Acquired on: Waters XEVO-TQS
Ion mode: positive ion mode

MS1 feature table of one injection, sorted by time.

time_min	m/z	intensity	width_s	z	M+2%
8.37	799.023	5.1e6	41	-	-
8.42	755.051	7.4e6	28	-	-
8.42	799.343	5.9e6	32	-	-
8.42	799.471	5.6e6	25	-	-
8.42	476.227	2.4e6	28	-	-
8.47	496.518	3.0e6	19	-	-
8.47	476.034	2.7e6	66	-	-
8.53	696.548	6.6e6	28	-	-
8.53	357.865	2.6e6	63	-	-
8.58	696.100	4.0e6	35	-	-
8.58	520.523	3.2e6	22	-	-
8.63	649.950	2.9e6	25	-	-
8.63	584.981	2.5e6	22	-	-
8.63	650.590	2.4e6	19	-	-
8.63	755.435	2.3e6	16	-	-
8.68	561.809	3.3e6	32	-	-
8.68	695.780	3.0e6	22	-	-
8.74	606.168	4.2e6	44	-	-
8.74	605.912	3.7e6	32	-	-
8.74	650.142	3.2e6	28	-	-
8.74	696.356	3.2e6	41	-	-
8.74	564.626	3.1e6	22	-	-
8.74	474.242	2.9e6	38	-	-
8.74	495.942	2.1e6	19	-	-
8.79	628.699	6.1e6	22	-	-
8.79	842.611	3.9e6	57	-	-
8.79	842.675	2.8e6	47	-	-
8.79	491.461	2.4e6	19	-	-
8.79	606.808	2.2e6	22	-	-
8.84	842.419	6.3e6	16	-	-
8.84	841.907	4.8e6	130	-	-
8.84	841.843	4.5e6	133	-	-
8.84	842.291	4.3e6	152	-	-
8.84	584.533	4.1e6	47	-	-
8.84	562.834	3.6e6	32	-	-
8.84	842.803	2.8e6	22	-	-
8.84	447.293	2.6e6	28	-	-
8.84	739.945	2.4e6	22	-	-
8.84	843.059	2.3e6	19	-	-
8.90	562.321	5.1e6	47	-	-
